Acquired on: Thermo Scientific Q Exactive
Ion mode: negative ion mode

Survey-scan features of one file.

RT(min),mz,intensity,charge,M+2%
11.56,114.897,3.8e4,-,-
11.59,254.106,1.6e5,-,-
11.59,173.056,1.3e5,-,-
11.59,236.096,8.9e4,-,-
11.59,132.900,8.0e4,-,-
11.59,96.977,7.2e4,-,-
11.59,214.048,6.3e4,-,-
11.59,192.061,6.0e4,-,-
11.59,309.170,5.0e4,-,-
11.59,280.077,4.5e4,-,-
11.59,196.025,4.5e4,-,-
11.59,236.063,4.2e4,-,-
11.59,116.092,3.9e4,-,-
11.61,215.837,2.7e5,-,-
11.61,225.015,2.1e5,-,-
11.61,174.030,1.6e5,-,-
11.61,222.015,1.6e5,-,-
11.61,221.154,9.4e4,-,-
11.61,238.067,9.3e4,-,-
11.61,114.056,7.7e4,-,-
11.61,314.053,7.7e4,-,-
11.61,137.024,6.5e4,-,-
11.61,130.040,5.8e4,-,-
11.61,80.916,5.1e4,-,-
11.61,298.022,4.9e4,-,-
11.61,215.032,4.8e4,-,-
11.61,126.859,4.4e4,-,-
11.61,329.152,4.3e4,-,-
11.61,371.111,4.2e4,-,-
11.64,119.947,2.0e5,-,-
11.64,171.066,2.0e5,-,-
11.64,250.981,1.3e5,-,-
11.64,232.979,9.8e4,-,-
11.64,127.076,7.8e4,-,-
11.64,92.928,6.8e4,-,-
11.64,173.957,6.0e4,-,-
11.64,139.043,5.7e4,-,-
11.64,94.925,5.6e4,-,-
11.64,209.934,5.4e4,-,-
11.64,176.983,5.3e4,-,-
11.64,356.064,5.2e4,-,-
11.64,176.027,5.0e4,-,-
11.64,236.879,4.3e4,-,-
11.64,127.001,4.0e4,-,-
11.66,129.055,3.3e5,-,-
11.66,210.931,2.0e5,-,-
11.66,148.906,1.1e5,-,-
11.66,252.978,4.9e4,-,-
11.68,166.014,8.4e4,-,-
11.68,174.954,4.4e4,-,-
11.68,180.030,4.1e4,-,-
11.68,155.947,4.0e4,-,-
11.68,262.028,3.9e4,-,-
11.71,286.912,7.3e4,-,-
11.71,232.924,6.7e4,-,-
11.73,154.947,3.2e5,-,-
11.73,135.894,1.7e5,-,-
11.73,188.905,6.5e4,-,-
11.73,224.056,6.1e4,-,-
11.73,176.983,5.6e4,-,-
11.73,192.911,5.5e4,-,-
11.73,173.957,5.3e4,-,-
11.76,123.946,5.6e4,-,-
11.78,201.049,7.4e4,-,-
11.78,141.070,7.2e4,-,-
11.80,278.000,2.8e5,-,-
11.80,236.953,2.5e5,-,-
11.80,165.019,2.2e5,1,-
11.80,196.994,2.0e5,-,-
11.80,313.931,1.5e5,-,-
11.80,195.905,1.4e5,-,-
11.80,116.972,1.1e5,-,-
11.80,272.883,9.3e4,-,-
11.80,256.995,9.1e4,-,-
11.80,204.970,5.3e4,-,-
11.83,99.006,2.6e5,-,-
11.83,181.009,1.3e5,-,-
11.83,187.097,1.2e5,-,-
11.83,320.047,6.9e4,-,-
11.83,240.964,4.9e4,-,-
11.83,246.981,4.2e4,-,-
11.88,347.140,5.6e4,-,-
11.90,285.001,2.8e5,-,-
11.90,348.139,2.8e5,-,-
11.90,118.969,5.3e4,-,-
11.90,115.939,4.1e4,-,-
11.92,312.988,1.4e5,-,-
11.92,160.089,1.0e5,-,-
11.92,475.132,8.5e4,-,-
11.92,207.058,7.8e4,-,-
11.92,248.973,6.8e4,-,-
11.95,470.227,2.6e5,-,-
11.95,289.050,1.3e5,-,-
11.95,225.054,1.2e5,-,-
11.95,283.141,7.7e4,-,-
11.95,407.136,6.2e4,-,-
11.95,122.024,5.7e4,-,-
11.95,158.033,4.4e4,-,-
11.95,240.155,4.2e4,-,-
11.95,203.990,4.2e4,-,-
11.97,250.076,2.8e5,-,-
11.97,156.027,1.7e5,-,-
11.97,158.939,1.4e5,-,-
11.97,199.055,8.4e4,-,-
11.97,246.065,6.6e4,-,-
11.97,469.224,6.4e4,-,-
11.97,425.068,6.4e4,-,-
11.97,222.059,5.7e4,-,-
11.97,185.046,5.2e4,-,-
11.97,224.056,4.0e4,-,-
11.99,145.030,9.1e4,-,-
11.99,221.800,7.1e4,-,-
11.99,267.000,6.0e4,-,-
11.99,242.052,4.9e4,-,-
11.99,196.025,4.6e4,-,-
11.99,223.798,4.6e4,-,-
11.99,119.969,4.0e4,-,-
12.02,196.061,2.6e5,-,-
12.02,223.155,1.5e5,-,-
12.02,116.111,9.0e4,-,-
12.02,116.033,6.8e4,-,-
12.02,222.053,6.3e4,-,-
12.02,534.222,5.8e4,-,-
12.02,125.035,5.3e4,-,-
12.02,239.059,4.9e4,-,-
12.04,479.258,3.2e5,-,-
12.04,281.107,2.4e5,-,-
12.04,277.087,1.9e5,-,-
12.04,367.153,1.9e5,-,-
12.04,401.115,1.8e5,-,-
12.04,382.144,7.8e4,-,-
12.04,283.053,7.6e4,-,-
12.04,265.002,7.2e4,-,-
12.04,543.192,5.4e4,-,-
12.06,334.127,1.5e5,-,-
12.06,205.051,1.2e5,-,-
12.06,117.055,9.2e4,-,-
12.06,343.074,9.1e4,-,-
12.06,219.175,7.9e4,-,-
12.06,484.243,6.2e4,-,-
12.06,143.034,6.0e4,-,-
12.06,258.073,6.0e4,-,-
12.06,94.972,5.7e4,-,-
12.09,110.045,3.4e5,-,-
12.09,185.047,1.9e5,-,-
12.09,222.943,1.8e5,-,-
12.09,205.867,1.5e5,-,-
12.09,185.102,1.1e5,-,-
12.09,174.037,9.4e4,-,-
12.09,137.986,5.4e4,-,-
12.11,118.000,4.3e5,-,-
12.11,123.004,3.8e5,-,-
12.11,117.033,3.7e5,-,-
12.11,148.996,2.1e5,-,-
12.11,402.107,1.1e5,-,-
12.11,350.155,1.0e5,-,-
12.11,136.024,9.2e4,-,-
12.11,402.161,8.0e4,-,-
12.11,230.078,7.8e4,-,-
12.11,154.001,7.5e4,-,-
12.11,168.070,7.0e4,-,-
12.13,103.022,4.2e5,-,-
12.13,102.046,3.3e5,-,-
12.13,185.104,2.8e5,-,-
12.13,125.052,2.7e5,-,-
12.13,214.833,2.3e5,-,-
12.13,99.027,1.9e5,-,-
12.13,113.024,1.3e5,-,-
12.13,165.059,1.2e5,-,-
12.13,143.011,9.0e4,-,-
12.13,138.056,8.6e4,-,-
12.13,403.086,8.2e4,-,-
12.13,372.160,8.1e4,-,-
12.13,326.097,7.5e4,-,-
12.13,161.045,6.9e4,-,-
12.13,158.126,6.5e4,-,-
12.13,203.031,5.9e4,-,-
12.16,369.152,3.5e5,-,-
12.16,104.062,3.3e5,-,-
12.16,186.077,3.1e5,-,-
12.16,212.834,2.7e5,-,-
12.16,413.115,2.7e5,-,-
12.16,77.015,2.6e5,-,-
12.16,343.065,2.5e5,-,-
12.16,225.054,2.1e5,-,-
12.16,365.146,2.1e5,-,-
12.16,89.015,2.0e5,-,-
12.16,248.196,1.8e5,-,-
12.16,211.072,1.7e5,-,-
12.16,130.041,1.7e5,-,-
12.16,219.046,1.7e5,-,-
12.16,215.032,1.3e5,-,-
12.16,308.128,9.5e4,-,-
12.16,91.003,9.1e4,-,-
12.16,137.024,8.5e4,-,-
12.16,170.082,7.0e4,-,-
12.16,120.987,6.8e4,-,-
12.16,185.119,5.6e4,-,-
12.18,148.997,2.6e5,-,-
12.18,86.051,2.6e5,-,-
12.18,370.933,2.5e5,-,-
12.18,149.113,2.3e5,-,-
12.18,183.994,2.2e5,-,-
12.18,371.389,2.2e5,-,-
12.18,184.153,2.2e5,-,-
12.18,229.066,1.7e5,-,-
12.18,247.948,1.6e5,-,-
12.18,93.038,1.0e5,-,-
12.18,116.034,8.7e4,-,-
12.18,301.151,8.0e4,-,-
12.18,273.103,7.2e4,-,-
12.18,89.992,6.9e4,-,-
12.18,329.085,6.4e4,-,-
12.20,120.056,4.1e5,-,-
12.20,153.059,3.9e5,-,-
12.20,88.039,2.2e5,-,-
12.20,119.035,1.9e5,-,-
12.20,121.032,1.5e5,-,-
12.20,287.089,1.3e5,-,-
12.20,156.066,1.2e5,-,-
12.20,453.149,1.2e5,-,-
12.20,275.107,1.1e5,-,-
12.20,365.139,1.0e5,-,-
12.20,281.037,1.0e5,-,-
12.20,138.067,8.1e4,-,-
12.20,71.013,7.9e4,-,-
12.20,267.066,7.5e4,-,-
12.20,200.087,6.7e4,-,-
12.20,480.262,6.7e4,-,-
12.20,71.032,6.4e4,-,-
12.23,309.131,4.4e5,-,-
12.23,243.090,2.9e5,-,-
12.23,327.087,2.7e5,-,-
12.23,564.224,2.3e5,-,-
12.23,370.929,2.1e5,-,-
12.23,239.077,2.0e5,-,-
12.23,228.082,2.0e5,-,-
12.23,76.028,1.9e5,-,-
12.23,152.046,1.8e5,-,-
12.23,278.118,1.6e5,-,-
12.23,307.113,1.4e5,-,-
12.23,148.043,1.0e5,-,-
12.23,75.063,1.0e5,-,-
12.23,353.149,8.5e4,-,-
12.23,147.048,8.4e4,-,-
12.23,397.155,8.0e4,-,-
12.23,376.142,7.6e4,-,-
12.23,279.058,3.9e4,-,-
12.25,110.045,4.4e5,-,-
12.25,167.134,3.6e5,-,-
12.25,105.072,3.2e5,-,-
12.25,371.386,2.4e5,-,-
12.25,316.170,2.0e5,-,-
12.25,261.092,1.7e5,-,-
12.25,232.076,1.6e5,-,-
12.25,232.012,1.6e5,-,-
12.25,430.177,1.5e5,-,-
12.25,379.379,1.4e5,-,-
12.25,201.071,1.3e5,-,-
12.25,317.117,1.2e5,-,-
12.25,136.102,1.1e5,-,-
12.25,270.092,8.3e4,-,-
12.25,222.059,8.0e4,-,-
12.25,154.123,7.9e4,-,-
12.25,563.229,7.8e4,-,-
12.25,89.069,7.8e4,-,-
12.25,250.023,6.2e4,-,-
12.25,187.161,5.4e4,-,-
12.27,143.023,3.3e5,-,-
12.27,227.086,2.8e5,-,-
12.27,377.138,1.7e5,-,-
12.27,203.868,1.5e5,-,-
12.27,248.196,1.4e5,-,-
12.27,372.164,1.3e5,-,-
12.27,159.077,1.2e5,-,-
12.27,243.081,1.1e5,-,-
12.27,216.830,1.0e5,-,-
12.27,137.027,8.4e4,-,-
12.27,182.066,8.2e4,-,-
12.27,90.046,7.0e4,-,-
12.27,158.082,5.8e4,-,-
12.30,267.079,3.1e5,-,-
12.30,183.060,2.5e5,-,-
12.30,564.232,1.9e5,-,-
12.30,453.162,1.2e5,-,-
12.30,152.055,1.1e5,-,-
12.30,134.036,9.6e4,-,-
12.30,373.125,7.2e4,-,-
12.30,433.159,5.2e4,-,-
12.30,125.097,4.6e4,-,-
12.30,261.083,4.5e4,-,-
12.32,212.067,2.2e5,-,-
12.32,393.141,1.2e5,-,-
12.32,378.908,1.1e5,-,-
12.32,214.072,1.1e5,-,-
12.32,108.029,6.5e4,-,-
12.32,116.025,5.3e4,-,-
12.32,181.054,4.8e4,-,-
12.32,196.072,4.5e4,-,-
12.32,400.155,4.2e4,-,-
12.32,567.232,4.0e4,-,-
12.32,134.024,4.0e4,-,-
12.34,249.068,1.0e5,-,-
12.34,223.156,1.0e5,-,-
12.34,378.912,9.7e4,-,-
12.34,223.798,4.3e4,-,-
12.34,267.090,4.1e4,-,-
12.34,165.050,4.1e4,-,-
12.34,246.064,4.0e4,-,-
12.34,305.023,4.0e4,-,-
12.37,165.019,3.1e5,-,-
12.37,262.123,1.4e5,-,-
12.37,379.382,1.1e5,-,-
12.37,322.144,1.0e5,-,-
12.37,158.033,4.0e4,-,-
12.39,141.070,7.8e4,-,-
12.39,298.099,7.3e4,-,-
12.39,122.024,5.7e4,-,-
12.39,86.025,5.4e4,-,-
12.39,123.945,4.7e4,-,-
12.39,377.129,4.3e4,-,-
12.41,244.113,3.0e5,-,-
12.41,197.039,1.2e5,-,-
12.41,168.041,7.9e4,-,-
12.41,207.058,7.5e4,-,-
12.41,106.041,6.8e4,-,-
12.41,346.115,5.9e4,-,-
12.41,142.051,5.2e4,-,-
12.41,331.096,5.0e4,-,-
12.41,185.118,4.1e4,-,-
12.41,221.104,3.8e4,-,-
12.44,285.001,1.7e5,1,-
12.44,136.863,6.9e4,-,-
12.44,425.068,4.8e4,-,-
12.44,267.000,4.3e4,-,-
12.46,221.158,1.3e5,-,-
12.46,245.043,7.5e4,-,-
12.46,74.015,5.4e4,-,-
12.48,135.045,2.0e5,-,-
12.48,116.972,1.1e5,-,-
12.48,192.958,8.9e4,-,-
12.48,326.049,4.7e4,-,-
12.48,248.198,4.5e4,-,-
12.48,116.035,4.5e4,-,-
12.51,234.048,1.7e5,-,-
12.51,140.963,7.9e4,-,-
12.51,236.045,4.9e4,-,-
12.51,368.096,4.7e4,-,-
12.56,219.037,9.3e4,-,-
12.56,185.157,5.9e4,-,-
12.58,261.067,2.8e5,-,-
12.58,186.103,2.5e5,-,-
12.58,246.056,1.1e5,-,-
12.58,155.874,5.2e4,-,-
12.58,233.052,4.4e4,-,-
12.61,148.906,1.0e5,-,-
12.61,173.957,4.0e4,-,-
12.68,173.957,5.5e4,-,-
12.75,224.803,7.6e4,-,-
12.75,240.964,6.7e4,-,-
12.75,176.983,3.8e4,-,-
12.78,119.947,7.2e4,-,-
12.78,101.981,4.0e4,-,-
12.80,96.977,6.0e4,-,-
12.83,210.931,8.8e4,-,-
12.85,141.071,6.4e4,-,-
12.88,99.006,2.9e5,-,-
12.88,208.934,2.2e5,-,-
12.88,381.107,3.9e4,-,-
12.90,359.125,3.4e5,1,-
12.90,197.054,9.0e4,-,-
12.90,97.040,7.6e4,-,-
12.90,200.029,5.5e4,-,-
12.90,301.134,5.3e4,-,-
12.95,181.009,1.1e5,-,-
12.95,112.985,1.0e5,-,-
12.97,148.906,1.0e5,-,-
12.97,204.970,7.8e4,-,-
13.00,140.963,9.2e4,-,-
13.02,145.014,1.6e5,-,-
13.02,141.071,6.2e4,-,-
13.02,159.066,4.5e4,-,-
13.05,357.109,1.3e5,1,-
13.05,381.009,9.5e4,-,-
13.07,143.991,1.2e5,-,-
13.07,223.020,1.0e5,-,-
13.07,322.967,6.4e4,-,-
13.07,219.977,4.0e4,-,-
13.10,283.028,1.2e5,-,-
13.10,236.992,9.4e4,-,-
13.10,374.992,9.4e4,-,-
13.10,246.981,6.0e4,-,-
13.10,80.917,4.9e4,-,-
13.10,280.956,4.3e4,-,-
13.10,332.981,3.9e4,-,-
13.12,132.982,4.1e5,-,-
13.12,115.003,1.0e5,-,-
13.12,359.014,8.4e4,-,-
13.12,338.998,7.2e4,-,-
13.12,365.031,4.3e4,-,-
